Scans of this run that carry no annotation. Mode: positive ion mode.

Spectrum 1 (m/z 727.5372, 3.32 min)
|| m/e || I(rel) ||
|| 88.1145 || 64 ||
|| 309.2081 || 152 ||
|| 323.2264 || 319 ||
|| 337.1025 || 144 ||
|| 337.1362 || 55 ||
|| 383.2498 || 126 ||
|| 443.2643 || 127 ||
|| 443.2851 || 122 ||
|| 446.2498 || 106 ||
|| 474.2709 || 118 ||
|| 476.2700 || 57 ||
|| 492.2869 || 67 ||
|| 607.4816 || 104 ||
|| 607.5009 || 344 ||
|| 664.4255 || 613 ||
|| 667.4875 || 88 ||
|| 667.5208 || 1000 ||
|| 689.4999 || 63 ||

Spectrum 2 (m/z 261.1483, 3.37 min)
|| m/e || I(rel) ||
|| 98.9766 || 1000 ||
|| 99.9801 || 412 ||
|| 139.9953 || 122 ||
|| 140.0049 || 41 ||
|| 141.0017 || 472 ||
|| 141.0364 || 41 ||
|| 158.1330 || 43 ||
|| 158.9961 || 433 ||
|| 159.9923 || 43 ||
|| 160.0016 || 304 ||
|| 160.0361 || 344 ||
|| 200.0577 || 388 ||
|| 220.0206 || 51 ||
|| 243.1289 || 241 ||

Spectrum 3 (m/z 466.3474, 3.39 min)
|| m/e || I(rel) ||
|| 59.0623 || 370 ||
|| 136.0490 || 18 ||
|| 365.2254 || 30 ||
|| 406.2314 || 50 ||
|| 408.2950 || 498 ||
|| 425.3344 || 57 ||
|| 466.3481 || 1000 ||

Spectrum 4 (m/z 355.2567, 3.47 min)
|| m/e || I(rel) ||
|| 59.0608 || 21 ||
|| 59.0695 || 8 ||
|| 102.0938 || 27 ||
|| 140.0734 || 13 ||
|| 149.0217 || 48 ||
|| 149.0263 || 33 ||
|| 225.9706 || 8 ||
|| 279.1560 || 27 ||
|| 279.1694 || 27 ||
|| 295.1869 || 9 ||
|| 297.2237 || 47 ||
|| 310.3124 || 38 ||
|| 355.2570 || 1000 ||

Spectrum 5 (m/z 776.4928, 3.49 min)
|| m/e || I(rel) ||
|| 59.0605 || 11 ||
|| 59.0678 || 10 ||
|| 184.0709 || 31 ||
|| 391.2820 || 15 ||
|| 591.5229 || 73 ||
|| 617.4842 || 19 ||
|| 617.5236 || 31 ||
|| 716.1825 || 27 ||
|| 716.4658 || 27 ||
|| 744.5047 || 21 ||
|| 758.5346 || 138 ||
|| 776.4908 || 1000 ||

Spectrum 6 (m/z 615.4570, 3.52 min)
|| m/e || I(rel) ||
|| 85.1032 || 10 ||
|| 89.0615 || 25 ||
|| 133.0865 || 61 ||
|| 177.1097 || 37 ||
|| 221.1414 || 16 ||
|| 309.1909 || 10 ||
|| 337.1108 || 17 ||
|| 341.3551 || 19 ||
|| 353.2216 || 18 ||
|| 399.8196 || 9 ||
|| 480.8036 || 12 ||
|| 555.1554 || 11 ||
|| 555.2520 || 38 ||
|| 584.9050 || 11 ||
|| 591.3434 || 11 ||
|| 606.9415 || 192 ||
|| 613.4847 || 12 ||
|| 615.4556 || 1000 ||

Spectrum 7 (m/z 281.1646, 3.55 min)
|| m/e || I(rel) ||
|| 122.0313 || 45 ||
|| 149.0223 || 593 ||
|| 150.0258 || 817 ||
|| 151.0281 || 1000 ||
|| 205.0872 || 41 ||
|| 206.0903 || 115 ||
|| 207.0920 || 200 ||

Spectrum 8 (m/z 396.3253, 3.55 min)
|| m/e || I(rel) ||
|| 59.0587 || 10 ||
|| 95.0870 || 6 ||
|| 97.1014 || 6 ||
|| 118.0998 || 29 ||
|| 149.0218 || 32 ||
|| 252.1299 || 31 ||
|| 284.1703 || 11 ||
|| 289.2463 || 56 ||
|| 295.1646 || 11 ||
|| 295.1998 || 136 ||
|| 309.2264 || 46 ||
|| 343.3358 || 37 ||
|| 361.3070 || 38 ||
|| 379.2599 || 90 ||
|| 396.3202 || 1000 ||

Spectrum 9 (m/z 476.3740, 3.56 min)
|| m/e || I(rel) ||
|| 86.0696 || 208 ||
|| 88.1130 || 1000 ||
|| 167.9942 || 47 ||
|| 184.0713 || 33 ||
|| 296.1985 || 63 ||
|| 309.2760 || 107 ||
|| 310.1504 || 108 ||
|| 313.2727 || 86 ||
|| 393.2185 || 73 ||
|| 440.3683 || 51 ||
|| 441.3300 || 77 ||
|| 458.3886 || 170 ||
|| 458.4102 || 131 ||
|| 459.2800 || 402 ||
|| 476.3719 || 967 ||

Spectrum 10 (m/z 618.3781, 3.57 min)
|| m/e || I(rel) ||
|| 88.1131 || 1000 ||
|| 455.3361 || 330 ||
|| 601.3761 || 379 ||

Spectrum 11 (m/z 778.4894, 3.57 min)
|| m/e || I(rel) ||
|| 219.1720 || 70 ||
|| 371.3187 || 165 ||
|| 388.3303 || 54 ||
|| 388.3512 || 36 ||
|| 391.2752 || 54 ||
|| 391.2924 || 72 ||
|| 469.2245 || 88 ||
|| 471.2078 || 39 ||
|| 497.2921 || 40 ||
|| 527.3153 || 42 ||
|| 615.3777 || 45 ||
|| 649.3259 || 56 ||
|| 705.3728 || 60 ||
|| 705.3860 || 54 ||
|| 705.4097 || 36 ||
|| 760.5148 || 62 ||
|| 761.4337 || 62 ||
|| 778.4858 || 1000 ||

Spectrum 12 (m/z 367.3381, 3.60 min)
|| m/e || I(rel) ||
|| 88.0757 || 34 ||
|| 88.1130 || 1000 ||
|| 89.1160 || 312 ||
|| 135.1202 || 33 ||
|| 145.1025 || 37 ||
|| 159.1162 || 48 ||
|| 301.1420 || 37 ||
|| 322.3066 || 96 ||
|| 367.3345 || 636 ||

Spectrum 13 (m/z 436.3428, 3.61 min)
|| m/e || I(rel) ||
|| 57.0735 || 28 ||
|| 59.0639 || 25 ||
|| 71.0879 || 19 ||
|| 113.1312 || 20 ||
|| 149.0235 || 437 ||
|| 167.0339 || 111 ||
|| 261.0341 || 28 ||
|| 261.1434 || 38 ||
|| 279.1585 || 72 ||
|| 285.2834 || 66 ||
|| 365.3207 || 25 ||
|| 377.1270 || 49 ||
|| 385.3508 || 28 ||
|| 391.2821 || 526 ||
|| 401.3401 || 45 ||
|| 419.3026 || 18 ||
|| 419.3707 || 366 ||
|| 436.3403 || 1000 ||

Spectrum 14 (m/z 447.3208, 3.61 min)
|| m/e || I(rel) ||
|| 59.0628 || 427 ||
|| 71.0848 || 28 ||
|| 169.0806 || 65 ||
|| 387.2700 || 33 ||
|| 387.3575 || 16 ||
|| 411.2534 || 34 ||
|| 429.1025 || 69 ||
|| 429.3212 || 103 ||
|| 447.3262 || 1000 ||

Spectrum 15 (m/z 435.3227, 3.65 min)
|| m/e || I(rel) ||
|| 59.0625 || 327 ||
|| 88.1107 || 23 ||
|| 133.1023 || 10 ||
|| 149.0184 || 14 ||
|| 157.0988 || 12 ||
|| 211.0737 || 24 ||
|| 212.0783 || 11 ||
|| 306.1152 || 20 ||
|| 323.2263 || 10 ||
|| 352.2174 || 20 ||
|| 362.1805 || 35 ||
|| 375.2602 || 208 ||
|| 377.1148 || 21 ||
|| 377.1385 || 11 ||
|| 390.2718 || 19 ||
|| 417.3719 || 11 ||
|| 418.2486 || 11 ||
|| 435.3252 || 1000 ||

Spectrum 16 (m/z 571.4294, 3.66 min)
|| m/e || I(rel) ||
|| 89.0585 || 16 ||
|| 89.0636 || 11 ||
|| 133.0843 || 41 ||
|| 177.1135 || 21 ||
|| 199.1210 || 10 ||
|| 221.1356 || 12 ||
|| 265.1650 || 7 ||
|| 301.1454 || 34 ||
|| 413.2682 || 206 ||
|| 436.7659 || 19 ||
|| 441.3441 || 9 ||
|| 510.2384 || 15 ||
|| 511.2359 || 17 ||
|| 554.4139 || 18 ||
|| 554.4608 || 13 ||
|| 562.9220 || 188 ||
|| 569.6217 || 13 ||
|| 571.4297 || 1000 ||

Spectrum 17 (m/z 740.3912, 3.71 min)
|| m/e || I(rel) ||
|| 88.1128 || 112 ||
|| 381.2979 || 21 ||
|| 382.3036 || 21 ||
|| 413.2588 || 9 ||
|| 414.2676 || 11 ||
|| 557.4609 || 5 ||
|| 625.5295 || 6 ||
|| 722.4941 || 8 ||
|| 740.3835 || 1000 ||

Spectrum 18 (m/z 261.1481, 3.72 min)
|| m/e || I(rel) ||
|| 98.9746 || 1000 ||
|| 99.9807 || 593 ||
|| 139.9998 || 277 ||
|| 140.9990 || 258 ||
|| 141.0128 || 117 ||
|| 158.9952 || 237 ||
|| 159.0275 || 175 ||
|| 159.9927 || 125 ||
|| 159.9976 || 83 ||
|| 160.0067 || 296 ||
|| 160.0354 || 375 ||
|| 178.0567 || 132 ||
|| 201.0616 || 271 ||
|| 222.8032 || 89 ||
|| 222.9128 || 89 ||
|| 226.1889 || 89 ||
|| 227.1928 || 209 ||
|| 261.1485 || 341 ||

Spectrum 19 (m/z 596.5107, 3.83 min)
|| m/e || I(rel) ||
|| 133.0903 || 11 ||
|| 175.1308 || 14 ||
|| 210.1936 || 10 ||
|| 213.2209 || 8 ||
|| 271.2617 || 46 ||
|| 285.2736 || 22 ||
|| 317.1272 || 18 ||
|| 329.3074 || 93 ||
|| 387.3409 || 15 ||
|| 387.3601 || 23 ||
|| 413.2613 || 8 ||
|| 467.1438 || 26 ||
|| 523.2018 || 13 ||
|| 538.3228 || 8 ||
|| 579.2216 || 8 ||
|| 579.2637 || 148 ||
|| 579.4829 || 186 ||
|| 596.5116 || 1000 ||

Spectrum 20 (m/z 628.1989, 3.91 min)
|| m/e || I(rel) ||
|| 207.0315 || 49 ||
|| 223.0631 || 232 ||
|| 241.0733 || 31 ||
|| 266.9990 || 172 ||
|| 281.0513 || 189 ||
|| 297.0842 || 72 ||
|| 341.0202 || 170 ||
|| 355.0705 || 833 ||
|| 371.1022 || 1000 ||
|| 429.0907 || 139 ||
|| 445.1202 || 280 ||
|| 593.1537 || 78 ||
|| 611.1694 || 58 ||
|| 628.1943 || 833 ||

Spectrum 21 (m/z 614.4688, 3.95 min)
|| m/e || I(rel) ||
|| 133.0653 || 22 ||
|| 177.0913 || 222 ||
|| 279.1566 || 19 ||
|| 335.1290 || 23 ||
|| 336.1261 || 39 ||
|| 413.2600 || 22 ||
|| 415.2383 || 45 ||
|| 439.3492 || 18 ||
|| 459.0138 || 32 ||
|| 467.3616 || 15 ||
|| 467.3969 || 26 ||
|| 489.0647 || 19 ||
|| 501.0765 || 15 ||
|| 579.4527 || 42 ||
|| 597.3690 || 15 ||
|| 597.4003 || 16 ||
|| 597.4595 || 34 ||
|| 614.4683 || 1000 ||

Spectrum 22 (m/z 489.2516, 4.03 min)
|| m/e || I(rel) ||
|| 99.0902 || 38 ||
|| 160.9901 || 65 ||
|| 169.0884 || 34 ||
|| 204.9786 || 186 ||
|| 246.9985 || 42 ||
|| 265.0067 || 48 ||
|| 273.1156 || 69 ||
|| 317.1070 || 445 ||
|| 335.1191 || 61 ||
|| 377.1256 || 78 ||
|| 416.2729 || 14 ||
|| 430.2687 || 14 ||
|| 472.3070 || 14 ||
|| 489.2565 || 1000 ||

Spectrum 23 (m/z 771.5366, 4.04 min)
|| m/e || I(rel) ||
|| 184.0716 || 89 ||
|| 381.1907 || 12 ||
|| 381.3208 || 23 ||
|| 381.3836 || 31 ||
|| 391.2809 || 31 ||
|| 413.2715 || 73 ||
|| 500.4268 || 111 ||
|| 586.5090 || 29 ||
|| 588.4512 || 101 ||
|| 588.4794 || 48 ||
|| 630.4723 || 45 ||
|| 630.4987 || 77 ||
|| 630.5869 || 20 ||
|| 712.4544 || 85 ||
|| 753.4893 || 63 ||
|| 753.5196 || 223 ||
|| 753.5746 || 11 ||
|| 771.5261 || 1000 ||

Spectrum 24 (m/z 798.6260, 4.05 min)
|| m/e || I(rel) ||
|| 113.1332 || 43 ||
|| 149.0238 || 191 ||
|| 167.0345 || 102 ||
|| 261.1498 || 78 ||
|| 279.1602 || 159 ||
|| 391.2858 || 1000 ||
|| 408.3125 || 53 ||

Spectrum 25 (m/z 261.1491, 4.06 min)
|| m/e || I(rel) ||
|| 98.9733 || 425 ||
|| 98.9832 || 170 ||
|| 99.9770 || 1000 ||
|| 140.0006 || 202 ||
|| 140.9994 || 304 ||
|| 149.0252 || 931 ||
|| 159.0304 || 108 ||
|| 159.0455 || 431 ||
|| 244.1163 || 267 ||

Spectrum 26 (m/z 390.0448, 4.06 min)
|| m/e || I(rel) ||
|| 130.0575 || 50 ||
|| 149.0216 || 1000 ||
|| 167.0332 || 207 ||
|| 169.0889 || 113 ||
|| 279.1561 || 255 ||
|| 311.2897 || 154 ||
|| 373.2978 || 126 ||
|| 373.3428 || 168 ||

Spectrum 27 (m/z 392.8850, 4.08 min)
|| m/e || I(rel) ||
|| 71.0873 || 34 ||
|| 149.0233 || 1000 ||
|| 150.0266 || 619 ||
|| 151.0279 || 135 ||
|| 167.0340 || 111 ||
|| 168.0372 || 76 ||
|| 280.1637 || 67 ||

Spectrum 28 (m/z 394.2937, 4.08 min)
|| m/e || I(rel) ||
|| 57.0732 || 31 ||
|| 71.0875 || 49 ||
|| 113.1324 || 34 ||
|| 149.0231 || 644 ||
|| 150.0267 || 863 ||
|| 151.0281 || 1000 ||
|| 152.0307 || 394 ||
|| 167.0341 || 67 ||
|| 168.0365 || 108 ||
|| 169.0382 || 165 ||
|| 170.0403 || 67 ||
|| 280.1622 || 30 ||
|| 281.1661 || 106 ||
|| 282.1681 || 111 ||
|| 394.2945 || 938 ||

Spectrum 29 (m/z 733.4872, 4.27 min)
|| m/e || I(rel) ||
|| 107.0496 || 34 ||
|| 163.1116 || 61 ||
|| 184.0735 || 147 ||
|| 219.1736 || 229 ||
|| 386.1748 || 42 ||
|| 492.2155 || 1000 ||
|| 548.2777 || 585 ||
|| 574.4935 || 112 ||
|| 592.4965 || 48 ||
|| 604.3403 || 874 ||
|| 660.3989 || 174 ||
|| 715.5142 || 144 ||
|| 716.4591 || 46 ||

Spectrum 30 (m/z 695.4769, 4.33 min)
|| m/e || I(rel) ||
|| 163.1118 || 20 ||
|| 184.0734 || 20 ||
|| 219.1737 || 489 ||
|| 566.3336 || 17 ||
|| 580.5370 || 88 ||
|| 695.4713 || 1000 ||

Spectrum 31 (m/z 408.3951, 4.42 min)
|| m/e || I(rel) ||
|| 71.0870 || 34 ||
|| 149.0229 || 1000 ||
|| 167.0331 || 160 ||
|| 261.1507 || 34 ||
|| 279.1602 || 88 ||
|| 391.2838 || 659 ||
|| 408.3961 || 32 ||

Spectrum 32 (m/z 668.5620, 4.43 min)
|| m/e || I(rel) ||
|| 71.0877 || 7 ||
|| 89.0602 || 16 ||
|| 99.1109 || 6 ||
|| 110.0672 || 6 ||
|| 149.0209 || 10 ||
|| 175.1344 || 7 ||
|| 285.2838 || 71 ||
|| 343.3268 || 86 ||
|| 369.3451 || 11 ||
|| 413.2670 || 6 ||
|| 518.3458 || 6 ||
|| 518.3860 || 13 ||
|| 609.3798 || 7 ||
|| 651.5474 || 39 ||
|| 651.5686 || 35 ||
|| 668.5685 || 1000 ||

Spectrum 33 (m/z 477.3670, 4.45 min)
|| m/e || I(rel) ||
|| 59.0626 || 196 ||
|| 86.0701 || 35 ||
|| 88.1138 || 14 ||
|| 134.0852 || 14 ||
|| 149.0126 || 12 ||
|| 225.1599 || 13 ||
|| 301.1347 || 12 ||
|| 376.2838 || 12 ||
|| 389.0308 || 13 ||
|| 391.2798 || 13 ||
|| 403.2022 || 17 ||
|| 436.2989 || 29 ||
|| 436.3239 || 25 ||
|| 442.3498 || 14 ||
|| 459.4413 || 32 ||
|| 460.2794 || 16 ||
|| 460.3843 || 35 ||
|| 477.3697 || 1000 ||

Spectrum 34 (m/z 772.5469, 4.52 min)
|| m/e || I(rel) ||
|| 184.0723 || 102 ||
|| 589.4758 || 11 ||
|| 613.4738 || 6 ||
|| 613.4964 || 7 ||
|| 631.4918 || 10 ||
|| 631.5309 || 6 ||
|| 713.4616 || 9 ||
|| 754.5376 || 155 ||
|| 755.6215 || 6 ||
|| 772.5468 || 1000 ||

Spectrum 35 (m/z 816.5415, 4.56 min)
|| m/e || I(rel) ||
|| 184.0734 || 61 ||
|| 219.1746 || 11 ||
|| 339.2902 || 11 ||
|| 341.3044 || 12 ||
|| 431.2182 || 11 ||
|| 432.2231 || 9 ||
|| 477.3707 || 7 ||
|| 489.3562 || 14 ||
|| 505.2348 || 16 ||
|| 506.2366 || 27 ||
|| 639.5035 || 20 ||
|| 657.5033 || 7 ||
|| 674.4322 || 10 ||
|| 675.5174 || 15 ||
|| 782.5690 || 20 ||
|| 798.5620 || 107 ||
|| 799.5281 || 8 ||
|| 816.5507 || 1000 ||

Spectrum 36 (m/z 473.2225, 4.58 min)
|| m/e || I(rel) ||
|| 147.0208 || 79 ||
|| 165.0310 || 32 ||
|| 210.9891 || 32 ||
|| 229.0022 || 35 ||
|| 305.0347 || 45 ||
|| 361.0965 || 101 ||
|| 361.1923 || 44 ||
|| 417.1603 || 1000 ||
|| 473.2239 || 539 ||

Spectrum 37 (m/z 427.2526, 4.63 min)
|| m/e || I(rel) ||
|| 59.0625 || 10 ||
|| 88.1113 || 30 ||
|| 129.0528 || 9 ||
|| 149.0224 || 37 ||
|| 149.1003 || 10 ||
|| 164.9822 || 129 ||
|| 178.9653 || 10 ||
|| 178.9994 || 220 ||
|| 180.9774 || 11 ||
|| 239.2335 || 12 ||
|| 247.0613 || 80 ||
|| 261.0769 || 29 ||
|| 344.9897 || 10 ||
|| 392.3770 || 15 ||
|| 409.2984 || 11 ||
|| 409.3426 || 16 ||
|| 409.3751 || 42 ||
|| 427.2498 || 1000 ||

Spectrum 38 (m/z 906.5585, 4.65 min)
|| m/e || I(rel) ||
|| 59.0638 || 10 ||
|| 184.0736 || 12 ||
|| 285.1613 || 37 ||
|| 286.1817 || 12 ||
|| 367.2095 || 10 ||
|| 503.1863 || 304 ||
|| 504.1877 || 237 ||
|| 521.1937 || 12 ||
|| 521.2149 || 47 ||
|| 522.2002 || 12 ||
|| 622.4310 || 13 ||
|| 802.3264 || 20 ||
|| 846.4502 || 25 ||
|| 889.5604 || 21 ||
|| 906.5538 || 1000 ||

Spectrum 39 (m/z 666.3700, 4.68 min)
|| m/e || I(rel) ||
|| 509.1831 || 112 ||
|| 565.2482 || 83 ||
|| 621.3102 || 893 ||
|| 666.3687 || 1000 ||

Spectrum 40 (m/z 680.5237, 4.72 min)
|| m/e || I(rel) ||
|| 59.0630 || 408 ||
|| 60.0653 || 39 ||
|| 184.0727 || 133 ||
|| 279.1157 || 31 ||
|| 335.1770 || 35 ||
|| 453.1231 || 43 ||
|| 509.1854 || 197 ||
|| 565.2481 || 171 ||
|| 621.3107 || 1000 ||
|| 622.3138 || 59 ||
|| 678.1980 || 43 ||
|| 680.5279 || 161 ||

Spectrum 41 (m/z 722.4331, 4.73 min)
|| m/e || I(rel) ||
|| 102.1280 || 265 ||
|| 184.0723 || 24 ||
|| 509.1850 || 49 ||
|| 565.2502 || 41 ||
|| 621.3104 || 709 ||
|| 722.4249 || 1000 ||

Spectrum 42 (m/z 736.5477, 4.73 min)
|| m/e || I(rel) ||
|| 116.1439 || 78 ||
|| 184.0722 || 130 ||
|| 283.2243 || 16 ||
|| 311.2563 || 13 ||
|| 339.2902 || 32 ||
|| 478.3066 || 12 ||
|| 482.3418 || 10 ||
|| 496.3404 || 24 ||
|| 510.3574 || 12 ||
|| 595.4683 || 19 ||
|| 595.5061 || 15 ||
|| 621.3002 || 19 ||
|| 622.3359 || 11 ||
|| 623.3200 || 36 ||
|| 718.5308 || 29 ||
|| 719.4595 || 9 ||
|| 719.4769 || 14 ||
|| 736.5436 || 1000 ||

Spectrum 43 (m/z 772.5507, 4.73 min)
|| m/e || I(rel) ||
|| 184.0721 || 115 ||
|| 589.4696 || 15 ||
|| 589.4968 || 10 ||
|| 613.5023 || 7 ||
|| 621.3004 || 9 ||
|| 621.3300 || 6 ||
|| 631.4952 || 9 ||
|| 713.4399 || 9 ||
|| 713.4712 || 22 ||
|| 754.5331 || 163 ||
|| 770.1027 || 6 ||
|| 772.5470 || 1000 ||

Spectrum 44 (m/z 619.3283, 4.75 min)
|| m/e || I(rel) ||
|| 196.1666 || 56 ||
|| 478.4265 || 1000 ||

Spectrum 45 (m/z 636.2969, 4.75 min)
|| m/e || I(rel) ||
|| 184.0757 || 640 ||
|| 239.2018 || 146 ||
|| 292.2403 || 32 ||
|| 335.1834 || 103 ||
|| 495.4400 || 1000 ||
|| 509.1663 || 191 ||
|| 509.1938 || 85 ||
|| 565.2350 || 269 ||
|| 619.2881 || 211 ||
|| 619.3068 || 141 ||
|| 619.3825 || 94 ||
|| 619.4317 || 94 ||
|| 621.3090 || 996 ||

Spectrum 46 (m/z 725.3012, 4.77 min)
|| m/e || I(rel) ||
|| 184.0699 || 42 ||
|| 584.4841 || 36 ||
|| 623.3177 || 32 ||
|| 624.3300 || 44 ||
|| 643.2906 || 1000 ||
|| 684.2366 || 94 ||
|| 725.2928 || 555 ||

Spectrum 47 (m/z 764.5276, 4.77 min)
|| m/e || I(rel) ||
|| 143.1167 || 19 ||
|| 143.1546 || 45 ||
|| 184.0717 || 36 ||
|| 339.2888 || 71 ||
|| 509.1916 || 17 ||
|| 565.2539 || 25 ||
|| 621.3084 || 134 ||
|| 623.5024 || 430 ||
|| 663.3395 || 14 ||
|| 704.3030 || 21 ||
|| 747.5063 || 18 ||
|| 764.5249 || 1000 ||

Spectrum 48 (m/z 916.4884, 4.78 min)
|| m/e || I(rel) ||
|| 509.1832 || 52 ||
|| 565.2475 || 116 ||
|| 621.3105 || 1000 ||
|| 638.3325 || 523 ||
|| 916.4979 || 132 ||

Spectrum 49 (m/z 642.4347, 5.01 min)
|| m/e || I(rel) ||
|| 105.0689 || 107 ||
|| 385.2995 || 30 ||
|| 505.3568 || 61 ||
|| 625.3026 || 39 ||
|| 625.3334 || 58 ||
|| 625.4069 || 1000 ||
|| 625.5170 || 48 ||
|| 642.4376 || 470 ||

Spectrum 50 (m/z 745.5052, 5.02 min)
|| m/e || I(rel) ||
|| 184.0715 || 338 ||
|| 309.2422 || 703 ||
|| 339.2884 || 1000 ||
|| 354.3764 || 62 ||
|| 355.3724 || 44 ||
|| 391.2768 || 31 ||
|| 391.3005 || 31 ||
|| 573.4816 || 32 ||
|| 573.5004 || 56 ||
|| 626.4528 || 68 ||
|| 685.5345 || 41 ||
|| 686.4672 || 61 ||
|| 687.5040 || 41 ||
|| 687.5433 || 355 ||
|| 710.5829 || 41 ||
|| 727.4585 || 73 ||
|| 727.4946 || 73 ||
|| 728.5229 || 31 ||

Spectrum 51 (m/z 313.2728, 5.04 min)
|| m/e || I(rel) ||
|| 91.0547 || 726 ||
|| 142.0854 || 64 ||
|| 149.0228 || 1000 ||
|| 165.1261 || 31 ||
|| 195.0972 || 33 ||
|| 205.0851 || 192 ||
|| 205.1068 || 34 ||
|| 239.0668 || 37 ||
|| 254.1503 || 38 ||
|| 295.2138 || 61 ||
|| 296.1262 || 31 ||
|| 296.1662 || 41 ||
|| 313.2753 || 837 ||

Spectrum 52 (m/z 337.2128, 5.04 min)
|| m/e || I(rel) ||
|| 59.0624 || 1000 ||
|| 279.0948 || 50 ||
|| 337.2117 || 631 ||

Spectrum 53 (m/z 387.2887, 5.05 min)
|| m/e || I(rel) ||
|| 119.0835 || 28 ||
|| 131.0804 || 32 ||
|| 133.1057 || 23 ||
|| 155.1119 || 20 ||
|| 162.9473 || 81 ||
|| 173.1288 || 63 ||
|| 236.2382 || 94 ||
|| 301.1348 || 48 ||
|| 327.0774 || 92 ||
|| 348.2429 || 121 ||
|| 348.7379 || 33 ||
|| 357.2475 || 481 ||
|| 357.7469 || 30 ||
|| 357.7683 || 37 ||
|| 369.3441 || 23 ||
|| 370.3606 || 31 ||
|| 378.7808 || 23 ||
|| 387.2911 || 1000 ||

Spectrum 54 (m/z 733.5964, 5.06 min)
|| m/e || I(rel) ||
|| 184.0731 || 273 ||
|| 675.5449 || 1000 ||
|| 733.5945 || 217 ||

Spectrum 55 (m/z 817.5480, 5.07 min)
|| m/e || I(rel) ||
|| 163.1101 || 46 ||
|| 184.0741 || 19 ||
|| 219.1732 || 166 ||
|| 346.1736 || 15 ||
|| 364.1851 || 46 ||
|| 470.2253 || 86 ||
|| 526.2917 || 104 ||
|| 576.2742 || 47 ||
|| 632.3328 || 121 ||
|| 688.3912 || 444 ||
|| 713.4977 || 18 ||
|| 744.4553 || 228 ||
|| 757.5214 || 19 ||
|| 800.5237 || 103 ||
|| 817.5482 || 1000 ||

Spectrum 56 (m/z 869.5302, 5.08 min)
|| m/e || I(rel) ||
|| 183.1192 || 23 ||
|| 184.0777 || 28 ||
|| 199.1474 || 22 ||
|| 295.2404 || 46 ||
|| 313.2512 || 76 ||
|| 385.2737 || 533 ||
|| 387.2891 || 538 ||
|| 697.5110 || 82 ||
|| 697.5393 || 68 ||
|| 697.5698 || 18 ||
|| 809.4424 || 20 ||
|| 809.5669 || 20 ||
|| 811.5792 || 78 ||
|| 833.5260 || 84 ||
|| 851.4962 || 30 ||
|| 851.5370 || 292 ||
|| 852.5933 || 40 ||
|| 869.5268 || 1000 ||

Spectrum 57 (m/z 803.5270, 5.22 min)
|| m/e || I(rel) ||
|| 184.0738 || 314 ||
|| 185.0788 || 30 ||
|| 339.2885 || 1000 ||
|| 385.2751 || 528 ||
|| 413.2674 || 377 ||
|| 716.5289 || 38 ||
|| 785.5012 || 59 ||
|| 785.5256 || 85 ||
|| 785.5834 || 134 ||

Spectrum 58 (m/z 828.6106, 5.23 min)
|| m/e || I(rel) ||
|| 184.0726 || 103 ||
|| 328.2995 || 7 ||
|| 388.1813 || 14 ||
|| 489.2571 || 8 ||
|| 531.3843 || 9 ||
|| 549.4875 || 10 ||
|| 551.4813 || 12 ||
|| 641.4036 || 13 ||
|| 643.5345 || 8 ||
|| 645.5186 || 16 ||
|| 655.3958 || 8 ||
|| 669.4230 || 8 ||
|| 669.4677 || 9 ||
|| 769.5188 || 10 ||
|| 770.5361 || 27 ||
|| 782.5361 || 8 ||
|| 810.6060 || 185 ||
|| 828.6008 || 1000 ||

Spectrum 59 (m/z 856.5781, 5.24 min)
|| m/e || I(rel) ||
|| 184.0724 || 125 ||
|| 585.3350 || 22 ||
|| 669.4293 || 29 ||
|| 671.4930 || 20 ||
|| 697.4619 || 9 ||
|| 698.4355 || 24 ||
|| 711.4779 || 19 ||
|| 728.5210 || 13 ||
|| 739.4841 || 11 ||
|| 774.4916 || 24 ||
|| 798.5266 || 9 ||
|| 798.5618 || 114 ||
|| 798.6049 || 32 ||
|| 810.5781 || 10 ||
|| 821.5329 || 8 ||
|| 824.5981 || 8 ||
|| 838.6310 || 19 ||
|| 856.5724 || 1000 ||

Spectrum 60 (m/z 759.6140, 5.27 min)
|| m/e || I(rel) ||
|| 184.0723 || 246 ||
|| 574.4930 || 57 ||
|| 701.5622 || 1000 ||
|| 759.6146 || 151 ||

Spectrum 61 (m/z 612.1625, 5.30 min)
|| m/e || I(rel) ||
|| 191.0017 || 67 ||
|| 207.0328 || 139 ||
|| 223.0619 || 334 ||
|| 267.0017 || 62 ||
|| 281.0511 || 1000 ||
|| 297.0808 || 591 ||
|| 299.0537 || 54 ||
|| 355.0686 || 868 ||
|| 371.1041 || 79 ||
|| 373.0693 || 115 ||
|| 373.1102 || 36 ||
|| 577.4667 || 60 ||
|| 595.1190 || 112 ||
|| 595.1419 || 176 ||
|| 612.1689 || 959 ||

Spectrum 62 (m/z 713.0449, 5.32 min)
|| m/e || I(rel) ||
|| 184.0727 || 208 ||
|| 640.4692 || 30 ||
|| 699.5411 || 177 ||
|| 704.5211 || 1000 ||

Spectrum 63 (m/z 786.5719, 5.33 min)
|| m/e || I(rel) ||
|| 184.0731 || 156 ||
|| 627.5327 || 42 ||
|| 645.5426 || 107 ||
|| 728.5231 || 1000 ||
|| 768.5510 || 33 ||
|| 786.5678 || 695 ||

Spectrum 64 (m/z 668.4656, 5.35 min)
|| m/e || I(rel) ||
|| 119.0826 || 13 ||
|| 159.0781 || 26 ||
|| 161.1332 || 13 ||
|| 175.1527 || 12 ||
|| 203.1753 || 13 ||
|| 215.1441 || 22 ||
|| 223.2109 || 14 ||
|| 253.1282 || 14 ||
|| 308.1980 || 146 ||
|| 361.2746 || 331 ||
|| 363.2947 || 13 ||
|| 484.2915 || 14 ||
|| 527.4510 || 109 ||
|| 539.2561 || 34 ||
|| 595.3163 || 147 ||
|| 650.4476 || 18 ||
|| 651.3799 || 170 ||
|| 668.4663 || 1000 ||

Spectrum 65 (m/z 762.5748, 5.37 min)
|| m/e || I(rel) ||
|| 184.0729 || 150 ||
|| 704.5239 || 1000 ||
|| 762.5756 || 260 ||

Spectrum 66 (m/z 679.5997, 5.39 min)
|| m/e || I(rel) ||
|| 184.0735 || 1000 ||
|| 185.0768 || 328 ||
|| 186.0782 || 148 ||

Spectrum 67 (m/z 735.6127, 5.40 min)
|| m/e || I(rel) ||
|| 184.0719 || 326 ||
|| 339.2891 || 81 ||
|| 340.2928 || 104 ||
|| 549.4932 || 111 ||
|| 550.4910 || 1000 ||
|| 576.5065 || 31 ||
|| 677.5598 || 861 ||

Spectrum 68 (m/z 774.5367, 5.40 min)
|| m/e || I(rel) ||
|| 184.0729 || 473 ||
|| 337.2741 || 88 ||
|| 338.2751 || 84 ||
|| 339.2902 || 111 ||
|| 340.2927 || 105 ||
|| 633.5493 || 52 ||
|| 716.5206 || 1000 ||
|| 756.5325 || 46 ||

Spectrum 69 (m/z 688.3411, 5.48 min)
|| m/e || I(rel) ||
|| 184.0725 || 333 ||
|| 503.3058 || 30 ||
|| 545.4573 || 74 ||
|| 546.4610 || 147 ||
|| 547.4646 || 1000 ||

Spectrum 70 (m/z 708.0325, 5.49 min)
|| m/e || I(rel) ||
|| 125.0038 || 50 ||
|| 184.0725 || 1000 ||
|| 185.0758 || 303 ||
|| 186.0765 || 238 ||
|| 187.0822 || 60 ||
|| 476.3140 || 49 ||
|| 523.4739 || 81 ||
|| 528.4741 || 58 ||
|| 528.5107 || 45 ||
|| 543.4350 || 153 ||
|| 566.4840 || 81 ||
|| 652.4750 || 193 ||
|| 667.4345 || 95 ||
|| 689.5590 || 578 ||
|| 690.5440 || 41 ||
|| 692.5333 || 95 ||
|| 704.5270 || 899 ||
|| 708.0254 || 345 ||

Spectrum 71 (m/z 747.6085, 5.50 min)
|| m/e || I(rel) ||
|| 184.0726 || 372 ||
|| 575.5012 || 312 ||
|| 689.5580 || 1000 ||

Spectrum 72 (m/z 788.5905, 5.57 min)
|| m/e || I(rel) ||
|| 184.0731 || 143 ||
|| 730.5395 || 1000 ||
|| 788.5919 || 236 ||

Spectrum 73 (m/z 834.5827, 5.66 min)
|| m/e || I(rel) ||
|| 184.0729 || 137 ||
|| 563.3571 || 41 ||
|| 647.4537 || 52 ||
|| 649.5192 || 546 ||
|| 675.4460 || 26 ||
|| 676.4573 || 70 ||
|| 692.4506 || 21 ||
|| 752.5210 || 35 ||
|| 834.5785 || 1000 ||

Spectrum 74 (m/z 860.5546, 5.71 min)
|| m/e || I(rel) ||
|| 184.0707 || 78 ||
|| 264.2706 || 43 ||
|| 385.2757 || 31 ||
|| 518.4959 || 75 ||
|| 536.4996 || 54 ||
|| 675.5334 || 1000 ||
|| 701.4659 || 32 ||
|| 718.5389 || 117 ||
|| 719.4597 || 36 ||
|| 757.4183 || 58 ||
|| 778.5259 || 168 ||
|| 800.4578 || 261 ||
|| 802.6019 || 87 ||

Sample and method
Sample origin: Homo sapiens
Strain: HuH-7_Lok
Material: HuH-7_Lok liver cell line cells
Genotype: PNPLA3 knockdown (shRNA)
Treatment: BSA-oleate
Medium: delipidated serum DMEM
Dose: 200 µM oleate for 24 h
Data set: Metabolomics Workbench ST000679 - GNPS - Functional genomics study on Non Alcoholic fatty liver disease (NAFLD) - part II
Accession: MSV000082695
